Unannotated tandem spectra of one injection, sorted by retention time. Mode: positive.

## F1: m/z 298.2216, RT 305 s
146.064/2,156.085/2,157.055/1,159.069/22,160.076/1,168.082/9,169.074/1,172.077/19,173.079/4,174.092/1,177.034/1,183.914/1,184.076/49,185.082/27,186.088/7,187.091/2,196.080/1,198.092/4,208.075/1,209.032/2,212.093/1,214.104/1,218.989/1,228.136/1,268.166/1,268.897/1,298.218/100

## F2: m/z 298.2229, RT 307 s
145.049/2,159.069/66,160.072/14,168.082/8,172.076/43,173.085/5,183.068/3,184.076/100,185.085/64,186.089/26,187.094/2,198.092/9,199.101/4,228.138/3

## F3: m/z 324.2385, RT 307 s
145.049/13,145.972/9,146.038/5,158.095/9,159.068/51,160.079/60,161.083/9,172.076/100,173.090/29,178.007/14,182.104/12,183.067/26,184.078/85,185.080/71,186.090/38,198.096/54,199.094/33,200.096/19,210.090/17,214.119/10,224.103/21,226.132/10,229.053/9,242.152/8,256.165/8

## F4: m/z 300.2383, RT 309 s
130.060/3,146.062/4,158.061/3,159.067/68,160.072/8,161.077/3,168.080/2,172.076/40,173.083/14,174.080/2,184.076/38,185.084/25,186.092/8,198.093/5,200.109/3,228.138/2,298.217/100

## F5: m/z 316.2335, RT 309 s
108.935/4,132.044/10,144.050/7,146.060/10,147.068/14,148.043/4,158.062/8,159.002/3,159.068/55,160.068/5,162.056/30,172.079/20,174.053/9,175.062/43,176.068/16,186.091/19,187.099/6,188.070/33,189.078/7,198.096/6,200.104/6,201.128/3,202.078/4,203.094/3,212.112/3,214.108/7,228.128/4,231.820/4,244.129/5,256.236/3,272.220/3,273.215/4,298.211/13,299.213/3,306.130/4,314.212/100

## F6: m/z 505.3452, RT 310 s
69.074/2,83.084/3,87.040/2,95.090/3,97.065/4,107.088/7,109.105/6,111.119/6,135.118/26,136.124/2,153.128/100,154.132/9,163.152/4,171.141/40,172.196/2,176.903/2,183.103/3

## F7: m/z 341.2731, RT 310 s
132.081/29,147.067/18,159.066/100,160.073/28,162.055/16,168.073/24,172.075/33,173.088/25,174.058/28,175.072/20,183.068/25,184.078/28,185.074/21,188.069/15,196.071/28,198.094/47,200.104/20,202.989/22,209.106/21,212.103/15,214.122/28,216.132/24,217.028/23,224.103/21,226.121/15,228.138/21,230.116/21,237.031/20,238.125/24,240.242/20,258.148/28,323.178/19,324.245/13

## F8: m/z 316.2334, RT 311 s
71.096/4,145.041/4,147.063/3,158.058/11,159.068/85,160.070/7,161.050/5,162.054/26,163.059/8,164.056/3,172.078/18,173.084/6,174.054/9,175.063/29,176.078/4,176.141/3,186.093/12,187.126/3,188.071/13,189.078/9,199.045/4,200.106/13,201.092/4,201.236/3,202.087/14,203.076/4,214.132/3,227.099/5,228.108/4,245.116/5,246.115/7,256.168/4,264.048/3,272.178/3,298.223/4,314.214/100

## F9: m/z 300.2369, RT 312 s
118.968/9,131.072/11,145.049/7,147.067/7,159.068/77,160.079/6,172.076/34,173.071/14,174.058/12,175.064/8,184.078/22,185.086/16,186.078/9,187.091/7,199.054/8,200.108/14,201.083/8,202.078/9,214.084/7,215.092/7,229.149/9,298.212/100

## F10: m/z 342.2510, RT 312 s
145.049/11,146.060/14,153.134/10,158.059/15,159.068/100,160.077/19,162.054/12,170.994/11,172.075/75,175.069/14,182.095/17,184.075/24,188.069/14,191.008/11,196.071/18,197.081/17,198.094/96,199.094/33,200.099/16,201.102/16,211.092/11,223.092/11,231.122/12,238.121/15,240.227/31,242.116/16,244.124/17,245.116/17,256.123/16,258.175/14,289.132/12,322.216/12,324.234/27,324.807/13,340.223/50

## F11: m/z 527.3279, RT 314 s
116.981/5,134.058/5,153.125/6,161.130/6,169.052/9,170.127/6,185.082/4,187.059/20,203.030/5,203.102/5,209.086/8,211.129/93,212.141/4,221.030/9,242.154/9,256.184/5,258.156/5,270.183/6,297.096/5,317.121/7,323.153/4,357.187/52,357.994/6,358.199/13,359.187/10,367.254/6,373.153/11,381.258/100,382.267/26,383.255/7,385.179/6,398.214/5,411.199/6,437.293/4,465.276/5,496.226/7

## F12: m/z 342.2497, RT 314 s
120.047/25,135.115/34,144.037/22,158.059/53,159.066/100,160.082/17,162.054/40,171.062/15,172.077/93,174.053/15,175.062/40,176.072/15,177.080/15,183.082/28,184.077/43,186.091/77,198.083/48,200.116/24,201.071/16,210.092/15,211.100/21,214.027/15,214.102/23,235.101/15,241.229/20,244.135/31,245.135/16,268.170/18,270.162/19,314.211/19,322.209/17,324.235/35,325.242/18,340.224/72

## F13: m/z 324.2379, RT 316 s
109.035/5,130.059/5,132.997/5,146.025/5,153.031/6,159.067/56,160.077/30,161.082/7,168.078/12,170.059/14,172.075/100,172.991/5,173.083/13,175.025/5,177.038/6,180.036/6,182.089/5,183.072/16,184.075/34,185.085/22,186.087/31,190.022/8,196.070/11,197.089/6,198.093/80,199.098/21,200.107/11,209.225/5,210.092/5,212.111/5,227.127/5,228.142/8,238.126/6,253.122/5,256.163/6,297.207/5

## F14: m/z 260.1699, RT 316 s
118.052/9,146.058/23,147.065/37,158.062/9,175.064/100,176.064/11,186.046/14,187.056/9,188.071/52,190.084/11,200.074/17,258.140/11

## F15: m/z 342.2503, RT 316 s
104.048/17,135.123/18,149.060/19,159.066/47,162.054/20,163.061/15,166.062/18,172.071/66,173.083/19,175.068/22,184.069/43,184.155/15,186.089/26,188.068/20,189.022/29,198.095/32,209.096/27,212.102/46,214.074/19,228.140/22,237.119/17,240.230/42,241.268/21,242.240/29,243.909/16,296.197/16,324.231/16,324.335/16,340.224/100

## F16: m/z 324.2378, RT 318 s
132.961/2,145.041/2,155.072/2,156.079/2,157.063/2,159.068/29,160.072/4,161.077/4,167.074/3,171.069/2,172.077/58,172.992/2,173.083/12,176.065/2,177.047/2,183.071/5,184.076/27,185.080/16,186.086/6,187.083/2,197.081/2,197.928/1,198.091/30,199.101/17,200.107/12,210.087/3,212.103/4,212.186/2,214.122/2,229.912/2,244.309/2,252.141/2,256.175/4,299.057/2,322.216/2,324.235/100

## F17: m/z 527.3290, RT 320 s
169.049/8,170.993/4,182.998/5,185.004/6,187.047/5,211.128/87,212.130/7,226.033/5,227.094/6,229.133/4,245.105/3,264.048/6,268.154/5,271.148/5,280.163/5,286.184/5,287.108/3,301.098/4,323.108/4,327.084/4,329.151/9,330.169/3,348.281/4,357.185/97,358.190/21,381.259/100,382.259/16,382.844/4,383.165/4,383.266/4,423.266/4,439.241/5,509.318/4,514.408/5

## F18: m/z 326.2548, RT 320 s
92.039/5,100.025/6,132.044/8,145.049/17,146.030/8,147.028/9,158.061/10,159.064/30,160.074/24,172.073/100,173.083/24,174.083/9,175.063/15,181.055/10,183.067/10,183.171/8,184.076/19,185.094/8,186.089/12,187.103/7,188.068/14,191.061/6,196.080/7,198.089/30,199.100/26,200.080/7,201.091/7,213.115/8,214.112/6,239.125/7,241.110/12,270.194/7,283.137/6,299.254/8,306.207/11,324.229/49

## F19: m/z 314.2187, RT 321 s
106.067/7,146.056/16,154.066/10,170.103/11,171.102/10,172.083/12,174.054/16,175.064/32,175.980/7,176.063/17,177.013/10,180.087/13,182.103/8,183.067/9,186.054/10,188.071/45,189.079/19,198.090/23,199.063/11,201.080/8,202.084/15,209.087/12,212.068/11,225.048/6,242.131/9,245.102/25,265.116/11,268.196/6,308.935/11,312.201/19,314.215/100

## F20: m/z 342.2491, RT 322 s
132.044/20,143.075/19,149.010/16,158.063/21,159.071/98,160.072/31,162.054/19,172.077/100,173.075/19,175.062/18,186.088/15,188.066/23,198.087/11,199.099/14,200.108/23,202.105/29,212.120/21,214.093/14,224.111/14,228.137/15,230.126/19,240.230/15,245.137/24,272.156/15,316.089/16,324.232/78,325.238/14

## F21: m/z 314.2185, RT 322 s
92.051/11,103.050/18,120.040/16,143.083/14,147.067/14,156.077/18,160.072/12,161.047/26,167.041/10,168.089/13,169.082/20,170.098/32,171.102/12,174.057/46,175.065/100,183.076/11,184.078/13,185.082/14,186.054/39,188.071/40,189.081/41,198.090/25,199.063/11,200.071/43,208.102/13,212.116/10,214.084/13,226.148/18,227.127/11,245.118/8,270.204/17,272.198/11,282.183/15,312.193/10

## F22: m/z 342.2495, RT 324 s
108.085/14,130.074/9,134.058/17,135.123/8,144.045/11,159.068/100,160.075/18,172.074/26,186.059/13,187.091/12,188.075/10,199.108/12,200.102/24,202.083/13,214.113/9,216.094/11,222.132/8,225.125/11,228.137/8,230.115/9,240.132/11,240.221/19,242.151/9,244.119/9,245.136/11,324.223/42,325.234/31,339.254/10,340.217/11

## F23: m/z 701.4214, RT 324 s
129.058/12,169.041/9,170.053/7,203.003/5,209.023/8,211.129/23,227.089/11,237.149/13,239.155/5,283.149/9,287.109/6,305.127/7,311.158/6,315.106/84,316.117/18,317.113/8,324.221/7,327.178/8,329.129/9,333.125/17,357.189/8,385.218/5,391.309/8,392.192/7,401.185/7,409.295/100,410.296/23,432.059/8,445.422/6,477.274/10,503.245/19,504.257/18,531.283/22,547.241/7,555.341/27,556.349/8

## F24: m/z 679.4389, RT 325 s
85.028/6,95.090/4,97.064/9,99.078/5,111.050/9,125.093/6,129.056/5,135.116/19,136.116/6,147.069/5,149.060/3,153.060/8,153.128/97,154.130/10,157.050/3,163.149/40,164.150/10,171.065/5,171.139/83,172.139/9,181.160/83,182.162/14,189.145/8,199.170/100,200.176/7,201.077/6,213.078/3,217.183/5,222.084/3,239.092/20,257.098/9,258.106/4,275.115/11,293.122/15,293.363/4,351.274/6

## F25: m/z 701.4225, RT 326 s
75.045/11,85.036/18,112.050/6,143.067/8,159.005/9,169.057/6,171.060/8,182.163/9,187.056/10,193.083/7,203.103/7,211.126/20,229.139/7,239.171/7,240.171/9,245.025/7,287.119/8,293.123/10,311.179/7,315.104/68,316.104/12,323.120/9,333.116/15,348.424/16,357.187/15,365.182/11,391.144/9,406.006/7,409.293/100,410.293/50,503.242/43,504.254/20,536.202/7,555.346/22,556.346/9,664.251/6

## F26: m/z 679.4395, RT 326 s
71.048/5,85.030/10,97.072/10,108.093/7,111.044/9,111.112/10,121.104/12,129.057/11,131.051/6,135.117/35,136.120/6,148.096/5,153.056/20,153.126/99,154.133/10,157.118/5,163.150/39,164.151/5,171.067/9,171.137/35,181.157/93,182.159/8,183.067/9,189.147/15,199.168/100,200.173/20,201.082/7,202.069/5,213.068/5,217.180/16,224.923/5,239.088/9,257.107/6,275.110/7,293.120/26,324.978/5

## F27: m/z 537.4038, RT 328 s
82.076/91,135.115/63,171.127/77,181.158/100,190.145/70,219.017/93,228.108/77,264.110/54,270.183/44,302.139/51,316.157/56,362.070/54,369.187/47,395.264/58,458.360/58,534.418/51

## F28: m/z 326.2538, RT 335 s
110.102/8,118.031/12,119.086/9,142.984/12,159.058/13,160.073/7,168.081/11,172.075/30,173.084/9,175.060/8,176.073/11,184.075/22,185.081/40,186.090/9,186.221/9,188.078/14,190.032/19,191.026/12,203.140/9,203.958/7,206.039/12,207.058/8,217.982/13,227.090/11,231.006/8,233.084/8,255.146/11,256.195/10,259.080/12,272.116/12,272.199/7,297.164/8,326.250/100

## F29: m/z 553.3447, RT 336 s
85.030/8,116.080/6,153.126/6,167.000/5,169.041/8,187.065/11,201.010/6,211.130/70,221.107/8,229.140/8,239.162/15,259.121/7,263.128/6,281.115/6,291.119/6,292.175/5,313.101/10,315.105/6,331.144/6,339.183/5,353.128/9,357.187/79,358.189/53,359.194/5,373.143/5,385.214/5,407.280/100,408.278/23,408.863/5,409.290/61,410.282/6,411.212/7,425.250/7,469.288/5,473.231/8,519.932/8

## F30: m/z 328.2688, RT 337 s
129.058/12,137.131/14,157.015/18,159.069/35,162.135/11,172.069/33,184.080/24,185.012/22,185.084/35,186.096/25,188.069/14,197.081/10,203.047/19,204.095/19,207.129/18,253.002/11,257.063/12,326.247/100,326.377/14

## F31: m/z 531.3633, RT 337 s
70.074/8,81.069/12,85.030/7,91.051/13,95.084/9,97.064/7,101.061/11,107.090/7,112.084/5,121.105/7,125.135/8,127.077/8,133.101/6,135.118/31,137.129/29,138.138/5,153.128/100,154.147/6,161.133/54,162.135/8,163.144/11,164.146/6,171.140/29,172.142/6,179.143/39,181.157/58,189.145/7,199.173/14,251.160/7,270.184/13,272.157/6,288.125/6,301.155/6,312.294/6,315.026/6,335.111/7

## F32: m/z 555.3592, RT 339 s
169.049/35,171.043/9,187.059/24,197.125/9,206.084/12,211.128/41,212.158/9,219.130/9,227.089/9,237.145/15,239.155/12,240.171/22,269.168/10,270.183/13,272.114/14,273.135/11,287.107/10,289.002/9,303.126/14,313.094/8,337.085/13,357.182/53,358.189/16,381.262/8,385.210/17,391.283/9,407.280/39,408.295/12,409.291/100,410.297/10,411.210/22,412.310/8,535.339/13,536.321/10,537.340/12,553.332/64

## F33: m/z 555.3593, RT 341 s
85.030/7,147.066/9,169.048/12,211.128/35,224.159/8,239.159/31,250.967/11,253.143/8,269.167/9,270.256/11,286.180/9,296.175/6,298.185/8,313.100/9,327.096/7,338.103/12,340.122/7,357.186/81,358.192/9,361.258/9,380.291/8,381.242/9,385.221/24,392.292/9,398.222/7,409.287/100,410.293/9,412.198/8,413.203/6,422.702/8,437.226/13,465.249/9,494.284/8,537.354/16,539.335/7,553.328/9

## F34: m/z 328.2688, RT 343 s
85.024/7,87.028/6,95.072/10,159.065/48,160.072/7,168.081/8,172.074/22,173.080/9,175.828/9,179.028/6,184.083/14,185.013/8,185.088/7,186.082/13,191.034/7,198.102/6,211.091/6,214.121/8,227.127/5,237.119/8,245.095/5,250.978/5,255.104/11,263.044/5,267.227/5,269.105/5,326.247/100,326.384/11,326.652/3,328.265/100

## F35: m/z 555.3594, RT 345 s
145.080/8,169.053/9,188.051/10,199.099/9,211.130/83,239.165/23,245.026/10,263.035/7,268.166/9,270.174/13,271.185/8,283.192/8,300.074/10,301.221/9,313.100/8,314.178/9,315.139/12,327.109/9,357.190/100,358.195/11,378.270/12,385.217/27,408.992/10,409.290/45,410.285/31,411.199/8,413.213/12,443.273/12,444.817/9,451.226/17,454.753/8,466.261/10,486.579/9,553.346/10

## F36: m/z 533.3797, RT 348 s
83.090/6,85.034/7,86.103/6,97.100/5,111.084/11,113.078/5,115.079/8,121.104/5,125.098/11,129.087/6,135.119/6,139.139/5,143.017/10,149.130/5,153.129/100,154.126/3,157.119/5,161.131/5,163.149/87,164.150/7,165.029/7,171.136/23,172.137/6,175.119/5,181.159/89,182.163/8,189.163/3,190.155/5,199.168/35,200.173/5,258.198/3,265.978/4,277.174/6,412.195/4

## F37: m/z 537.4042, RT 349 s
83.043/12,83.086/15,93.068/10,95.084/12,96.087/12,97.102/10,99.084/10,101.060/12,107.087/10,109.104/11,111.121/10,121.111/10,123.111/12,135.113/30,136.115/11,139.112/12,143.107/11,153.127/100,154.129/37,163.147/80,164.155/52,169.886/8,171.139/72,172.136/54,181.157/95,182.160/38,198.092/9,199.169/27,200.183/23,204.139/10,283.254/12,313.363/9,340.321/11,365.278/9,369.218/9,378.292/9

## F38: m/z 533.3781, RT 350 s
83.086/4,95.089/6,97.066/8,102.068/2,107.087/4,109.103/2,111.081/4,115.113/2,121.103/5,123.111/2,125.094/7,135.116/12,139.115/5,153.127/77,154.132/7,163.148/34,164.154/8,171.138/27,173.141/3,181.157/100,182.161/5,183.162/2,199.167/33,200.165/5,217.181/2,292.108/3,399.061/2

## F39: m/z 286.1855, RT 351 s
145.079/8,146.057/19,159.072/8,174.056/15,175.061/100,176.067/20,177.072/13,184.094/12,186.057/42,187.057/12,188.068/47,189.071/20,192.083/13,198.083/7,201.075/18,202.080/14,203.093/11,215.082/8,230.124/10,284.199/8

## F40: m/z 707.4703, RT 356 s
83.090/7,97.064/12,111.044/8,112.091/7,139.116/7,143.106/6,147.067/8,153.055/6,153.126/12,163.145/57,164.146/6,171.135/19,179.071/7,181.158/100,182.163/16,191.178/16,195.064/7,199.169/69,200.173/7,201.080/13,209.186/10,210.185/8,227.198/13,239.090/8,275.109/7,293.145/8,294.150/5,303.071/7,315.218/6,333.996/5,455.227/6

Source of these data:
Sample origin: Pseudomonas aeruginosa
Acquired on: microTOF LC
Sample: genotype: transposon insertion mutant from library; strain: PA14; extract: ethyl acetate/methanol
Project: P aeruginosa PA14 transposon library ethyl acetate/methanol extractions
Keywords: proteomics
